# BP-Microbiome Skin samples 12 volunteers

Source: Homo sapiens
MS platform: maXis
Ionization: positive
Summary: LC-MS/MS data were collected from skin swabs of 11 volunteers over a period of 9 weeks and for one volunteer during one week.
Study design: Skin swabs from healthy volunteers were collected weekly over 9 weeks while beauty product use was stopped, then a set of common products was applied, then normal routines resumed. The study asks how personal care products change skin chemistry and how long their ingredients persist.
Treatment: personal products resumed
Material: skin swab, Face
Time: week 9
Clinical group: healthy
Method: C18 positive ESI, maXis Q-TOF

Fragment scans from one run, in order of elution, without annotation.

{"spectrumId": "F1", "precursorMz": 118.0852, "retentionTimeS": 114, "mz": [118.0828, 112.9785, 108.0159, 100.9995], "I": [100, 20, 5, 21]}

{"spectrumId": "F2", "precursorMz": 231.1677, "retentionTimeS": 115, "mz": [231.1690, 213.1609, 170.2206, 116.8677, 113.0102, 88.0368], "I": [100, 29, 4, 4, 34, 13]}

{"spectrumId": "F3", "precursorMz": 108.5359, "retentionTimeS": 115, "mz": [99.0075, 98.5122, 97.5147], "I": [41, 100, 56]}

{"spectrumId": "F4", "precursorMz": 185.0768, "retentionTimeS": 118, "mz": [185.0766, 180.0323, 168.1263, 161.9919, 141.9586, 139.9924, 139.0321, 126.0056, 113.9654, 103.0980], "I": [100, 26, 15, 15, 21, 28, 18, 10, 22, 25]}

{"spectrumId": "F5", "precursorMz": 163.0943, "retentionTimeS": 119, "mz": [149.0090, 146.0881, 145.1765, 145.0865, 143.9957, 139.9807, 128.9571, 123.0375, 120.9800], "I": [40, 31, 10, 100, 75, 43, 50, 45, 51]}

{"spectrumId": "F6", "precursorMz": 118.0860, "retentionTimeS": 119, "mz": [118.0845, 113.9611], "I": [100, 15]}

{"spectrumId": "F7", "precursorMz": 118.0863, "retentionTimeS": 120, "mz": [118.0860, 100.0230], "I": [100, 19]}

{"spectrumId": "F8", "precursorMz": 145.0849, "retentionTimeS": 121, "mz": [145.0839, 128.0174, 125.9743, 121.9660, 108.9870, 84.9476], "I": [100, 45, 29, 33, 35, 27]}

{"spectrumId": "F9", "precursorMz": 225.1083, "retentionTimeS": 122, "mz": [225.1083, 223.0542, 209.1573, 201.9693, 200.9705, 178.9909, 167.9974, 159.9714, 120.0765, 113.9632], "I": [100, 45, 61, 32, 41, 54, 31, 39, 32, 41]}

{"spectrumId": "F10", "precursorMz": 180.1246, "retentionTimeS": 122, "mz": [163.0938, 159.9690, 157.9939, 146.0881, 145.9752, 145.0850, 139.0461, 135.1151, 135.0434, 123.0816], "I": [62, 34, 34, 31, 26, 100, 34, 34, 30, 30]}

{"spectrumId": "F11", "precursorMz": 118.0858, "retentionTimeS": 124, "mz": [118.0845, 100.9776, 100.0687, 99.9554, 82.0180], "I": [100, 24, 22, 23, 26]}

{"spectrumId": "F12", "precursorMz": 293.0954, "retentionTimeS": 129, "mz": [293.0953, 291.1351, 281.0615, 251.0916, 248.1362, 186.0893, 179.0602, 167.0738, 160.0664, 123.0434], "I": [73, 45, 43, 40, 40, 59, 39, 58, 100, 87]}

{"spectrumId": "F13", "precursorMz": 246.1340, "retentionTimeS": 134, "mz": [246.1333, 229.1340, 200.1344, 191.1400, 187.0940, 180.9110, 169.1176, 132.0259, 123.1236, 86.0210], "I": [54, 40, 46, 50, 42, 46, 55, 100, 60, 57]}

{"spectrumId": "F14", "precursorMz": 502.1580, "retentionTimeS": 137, "mz": [502.1620, 449.8045, 303.1218, 277.1525, 244.9709, 182.0974, 137.0863, 137.0595, 123.1125, 115.1164], "I": [100, 33, 30, 35, 33, 33, 37, 34, 28, 40]}

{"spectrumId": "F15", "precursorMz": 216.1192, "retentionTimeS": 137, "mz": [216.1229, 201.0578, 200.1231, 199.1176, 199.0979, 183.0348, 130.9900, 111.0848, 99.0788, 86.0984], "I": [54, 36, 49, 100, 66, 51, 55, 56, 50, 39]}

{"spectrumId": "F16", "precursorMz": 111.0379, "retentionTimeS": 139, "mz": [105.0124, 100.0310, 99.0119, 97.9876, 97.0199, 96.0113, 90.0101, 87.0043, 79.0796], "I": [45, 45, 83, 40, 48, 100, 47, 55, 10]}

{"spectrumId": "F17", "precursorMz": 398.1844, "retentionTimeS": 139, "mz": [363.2061, 346.1319, 332.2277, 297.1734, 223.0307, 198.1204, 185.0441, 167.0670, 166.0630, 140.0678], "I": [53, 53, 54, 60, 73, 52, 82, 100, 60, 53]}

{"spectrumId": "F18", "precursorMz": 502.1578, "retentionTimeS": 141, "mz": [502.1589, 500.1750, 458.0642, 404.4794, 321.1259, 317.0926, 212.0338, 185.0875, 183.0647, 115.0334], "I": [100, 14, 14, 13, 12, 13, 13, 14, 12, 14]}

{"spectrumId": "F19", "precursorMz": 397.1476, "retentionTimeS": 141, "mz": [395.2018, 382.1747, 378.1708, 345.1429, 333.1307, 295.0800, 255.0195, 244.2283, 188.1290, 167.0708], "I": [33, 31, 29, 30, 42, 26, 25, 27, 31, 100]}

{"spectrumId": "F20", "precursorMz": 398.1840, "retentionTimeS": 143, "mz": [379.1971, 363.1604, 352.1807, 345.1346, 338.3539, 331.2140, 191.0990, 168.0801, 167.0722, 139.0510], "I": [51, 46, 52, 75, 42, 47, 41, 41, 100, 42]}

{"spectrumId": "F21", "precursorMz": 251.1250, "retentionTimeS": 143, "mz": [251.1283, 199.0812, 195.0321, 193.1516, 183.1344, 173.0856, 149.1070, 144.0219, 140.0630, 99.0373], "I": [100, 30, 48, 50, 30, 33, 30, 36, 34, 37]}

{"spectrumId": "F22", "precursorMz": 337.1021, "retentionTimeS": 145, "mz": [321.1468, 319.2813, 301.2065, 282.0322, 226.0182, 223.0068, 183.9801, 165.0832, 151.0944, 141.0764], "I": [95, 80, 80, 85, 80, 87, 85, 87, 100, 91]}

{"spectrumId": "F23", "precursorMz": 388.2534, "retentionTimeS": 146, "mz": [388.2492, 371.2293, 348.0021, 265.1593, 245.1267, 209.0309, 187.0805, 179.1320, 149.0950, 133.0808], "I": [58, 100, 30, 30, 31, 31, 37, 36, 33, 51]}

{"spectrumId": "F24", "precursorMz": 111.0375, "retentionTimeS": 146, "mz": [100.0349, 99.0096, 97.9542, 97.0904, 96.0160, 87.0020], "I": [84, 85, 100, 38, 97, 81]}

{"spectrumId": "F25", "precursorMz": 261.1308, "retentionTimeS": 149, "mz": [245.1327, 244.1568, 243.1322, 234.0712, 227.0743, 215.1012, 187.0913, 146.0514, 145.0975, 123.0807], "I": [73, 44, 100, 43, 58, 46, 45, 45, 54, 71]}

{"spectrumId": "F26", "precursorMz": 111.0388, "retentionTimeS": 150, "mz": [102.0310, 100.0368, 99.0113, 97.9324, 96.9513, 96.0101, 88.0238, 87.0065], "I": [50, 60, 100, 38, 28, 59, 53, 63]}

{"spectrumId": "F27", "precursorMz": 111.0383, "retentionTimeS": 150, "mz": [99.1009, 99.0274, 99.0115, 98.9443, 98.8692, 97.0254, 96.0102, 88.0201, 87.0047, 79.0318], "I": [39, 64, 90, 50, 64, 84, 100, 79, 86, 59]}

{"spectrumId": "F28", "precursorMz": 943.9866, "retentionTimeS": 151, "mz": [943.9730, 723.5155, 619.0292, 609.1522, 561.1844, 554.1006, 518.8267, 309.1206, 291.0842, 203.0727], "I": [100, 69, 44, 40, 44, 42, 40, 41, 36, 37]}

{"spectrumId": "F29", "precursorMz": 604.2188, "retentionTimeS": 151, "mz": [550.9185, 411.1187, 343.1010, 341.1972, 249.1204, 248.0892, 233.0384, 225.2090, 183.0429, 181.0451], "I": [56, 47, 46, 50, 53, 53, 59, 55, 52, 100]}

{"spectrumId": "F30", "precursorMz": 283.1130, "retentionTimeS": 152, "mz": [283.1122, 265.1359, 224.1571, 223.1107, 207.9716, 189.0898, 170.9139, 140.0748, 123.1147, 102.0893], "I": [100, 26, 34, 32, 33, 25, 31, 27, 32, 25]}

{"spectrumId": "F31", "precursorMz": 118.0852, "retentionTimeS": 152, "mz": [118.0863, 92.6967], "I": [100, 5]}

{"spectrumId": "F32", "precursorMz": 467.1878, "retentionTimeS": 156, "mz": [467.1833, 465.2350, 349.1414, 339.1037, 306.1221, 265.9821, 259.1053, 205.0207, 189.1444, 140.0643], "I": [100, 24, 25, 26, 25, 28, 28, 27, 24, 45]}

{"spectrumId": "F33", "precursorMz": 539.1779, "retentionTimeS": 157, "mz": [539.1814, 482.2999, 396.0831, 343.1498, 281.1248, 255.0478, 225.0002, 184.0259, 175.0343, 146.0593], "I": [100, 70, 75, 89, 71, 86, 76, 67, 69, 71]}

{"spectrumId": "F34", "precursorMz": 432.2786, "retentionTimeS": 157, "mz": [432.2746, 416.2595, 415.3475, 415.2542, 391.1532, 239.1565, 133.0858, 95.0561, 86.1003, 83.0202], "I": [70, 51, 18, 100, 17, 21, 27, 19, 21, 17]}

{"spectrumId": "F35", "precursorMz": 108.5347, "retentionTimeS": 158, "mz": [99.5166, 98.5116, 97.5156, 96.0091, 87.0014], "I": [14, 100, 45, 98, 90]}

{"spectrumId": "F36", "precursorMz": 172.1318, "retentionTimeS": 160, "mz": [172.1288, 155.9814, 154.1175, 148.0312, 145.0018, 127.0409, 125.0990, 113.9654, 109.1054, 105.0409], "I": [100, 40, 53, 46, 60, 58, 41, 37, 43, 43]}

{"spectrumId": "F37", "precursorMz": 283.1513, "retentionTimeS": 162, "mz": [283.1489, 265.1539, 247.2415, 210.0842, 182.0466, 175.0870, 122.0803, 111.0409, 97.0688, 85.0631], "I": [100, 50, 70, 53, 62, 51, 60, 48, 49, 65]}

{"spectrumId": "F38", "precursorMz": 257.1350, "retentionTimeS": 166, "mz": [257.1318, 239.1520, 233.0627, 223.0929, 219.1378, 205.1546, 181.1170, 157.0832, 122.1088, 89.0583], "I": [100, 27, 25, 37, 24, 31, 25, 36, 31, 24]}

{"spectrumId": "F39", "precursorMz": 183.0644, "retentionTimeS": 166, "mz": [183.0617, 161.0067, 159.9684, 155.0726, 140.0513, 131.9725, 123.0456, 113.9586, 97.9692, 95.0513], "I": [61, 37, 100, 46, 42, 37, 63, 40, 45, 37]}

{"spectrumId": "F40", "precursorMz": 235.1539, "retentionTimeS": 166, "mz": [217.1105, 201.0896, 174.0810, 173.0784, 157.0658, 143.1038, 125.0961, 111.0439, 97.0995, 97.0238], "I": [45, 42, 49, 41, 40, 40, 100, 46, 71, 53]}

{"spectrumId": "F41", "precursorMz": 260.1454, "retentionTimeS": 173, "mz": [245.1236, 244.1287, 243.1299, 227.1284, 225.1541, 218.1619, 207.1364, 179.1081, 169.1022, 142.0558], "I": [56, 100, 47, 48, 98, 67, 87, 44, 52, 54]}

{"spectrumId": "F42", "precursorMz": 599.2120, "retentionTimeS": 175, "mz": [599.2153, 427.1821, 363.1568, 329.0791, 311.1863, 282.0990, 249.1118, 233.0788, 205.0454, 140.8948], "I": [100, 39, 46, 43, 39, 40, 99, 75, 72, 41]}

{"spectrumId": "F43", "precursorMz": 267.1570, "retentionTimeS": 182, "mz": [267.1551, 261.9581, 249.1103, 248.9074, 248.1020, 231.1458, 209.8309, 167.1151, 159.0779, 123.1171], "I": [100, 11, 17, 8, 8, 7, 7, 11, 8, 8]}

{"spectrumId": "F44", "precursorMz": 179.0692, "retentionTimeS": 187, "mz": [179.0667, 175.0211, 163.0918, 161.0561, 148.0494, 147.0411, 146.0257, 145.0448, 133.0686, 116.9881], "I": [100, 36, 31, 62, 46, 79, 40, 40, 36, 36]}

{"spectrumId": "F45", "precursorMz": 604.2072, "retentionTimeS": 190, "mz": [604.2112, 560.1871, 440.1362, 307.1564, 286.1269, 265.1142, 223.1002, 217.0887, 190.0616, 120.0527], "I": [100, 60, 89, 55, 57, 61, 56, 55, 61, 55]}

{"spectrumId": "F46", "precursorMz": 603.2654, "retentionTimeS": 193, "mz": [433.1756, 416.1730, 415.1611, 415.0742, 263.0783, 246.0830, 245.0683, 227.0543, 205.0890, 181.0461], "I": [14, 38, 100, 14, 27, 14, 27, 21, 18, 18]}

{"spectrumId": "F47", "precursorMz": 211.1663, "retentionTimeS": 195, "mz": [195.1225, 193.1267, 150.0552, 138.1358, 123.1147, 120.9822, 119.9262, 119.0852, 118.0332, 106.0375], "I": [79, 86, 49, 84, 73, 97, 41, 79, 100, 71]}

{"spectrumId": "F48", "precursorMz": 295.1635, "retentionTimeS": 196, "mz": [295.1594, 293.1026, 278.1664, 277.1575, 248.2116, 235.2226, 153.0508, 132.0663, 121.0392, 117.0958], "I": [100, 78, 34, 38, 35, 37, 38, 36, 34, 51]}

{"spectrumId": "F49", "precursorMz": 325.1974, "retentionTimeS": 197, "mz": [309.2221, 296.1906, 289.0934, 266.1703, 228.8754, 209.1574, 177.0839, 158.9950, 109.0224, 99.0551], "I": [78, 80, 92, 72, 100, 95, 91, 78, 81, 89]}

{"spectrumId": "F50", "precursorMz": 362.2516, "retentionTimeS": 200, "mz": [327.2504, 326.2363, 309.2121, 308.2316, 308.2076, 251.1965, 164.0886, 163.0730, 141.1710, 137.0632], "I": [57, 76, 66, 89, 56, 100, 93, 79, 64, 55]}

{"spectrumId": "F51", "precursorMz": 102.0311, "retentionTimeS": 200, "mz": [99.5338, 92.4901, 90.5250, 88.0257, 76.7946], "I": [100, 46, 71, 34, 19]}

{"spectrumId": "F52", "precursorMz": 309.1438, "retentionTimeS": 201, "mz": [309.1475, 291.1342, 285.0381, 275.1671, 190.1080, 181.0501, 161.1000, 137.0887, 121.0391, 99.0412], "I": [100, 64, 27, 38, 26, 31, 35, 28, 30, 26]}

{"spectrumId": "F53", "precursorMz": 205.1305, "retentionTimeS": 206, "mz": [205.1283, 189.0869, 179.1266, 167.1276, 159.0777, 151.0675, 144.9490, 143.1786, 89.9968], "I": [100, 41, 52, 5, 49, 40, 23, 25, 5]}

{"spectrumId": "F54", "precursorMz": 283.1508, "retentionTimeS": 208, "mz": [283.1539, 265.1683, 246.9071, 243.1264, 231.1124, 215.0868, 181.0649, 112.1118, 112.0908, 95.0861], "I": [100, 39, 39, 47, 48, 39, 50, 38, 45, 55]}

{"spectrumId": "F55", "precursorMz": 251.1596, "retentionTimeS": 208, "mz": [249.0609, 239.0183, 228.9566, 217.1237, 215.1160, 211.0823, 193.1379, 173.0726, 141.0459, 135.0782], "I": [82, 85, 100, 91, 96, 91, 93, 84, 91, 84]}

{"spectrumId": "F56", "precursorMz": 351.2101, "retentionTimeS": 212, "mz": [351.2112, 334.3031, 334.2101, 333.1591, 324.0959, 307.0374, 295.1408, 275.0383, 235.0950, 97.1001], "I": [100, 24, 24, 22, 38, 20, 25, 21, 23, 24]}

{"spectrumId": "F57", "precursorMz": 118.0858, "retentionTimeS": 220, "mz": [118.0867], "I": [100]}

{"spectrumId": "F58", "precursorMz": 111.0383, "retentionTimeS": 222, "mz": [102.0371, 97.0238, 91.1016, 91.0296, 87.9903, 87.0043, 79.0107, 77.9944], "I": [65, 51, 11, 86, 53, 100, 61, 52]}

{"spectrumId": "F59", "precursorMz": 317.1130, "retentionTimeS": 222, "mz": [317.1149, 267.0334, 265.1012, 229.0529, 156.1057, 134.0682, 124.9857, 110.0252, 107.0498, 87.0474], "I": [66, 81, 43, 52, 45, 48, 44, 44, 100, 54]}

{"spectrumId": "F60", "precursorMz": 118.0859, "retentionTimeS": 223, "mz": [118.0852, 110.6265], "I": [100, 16]}
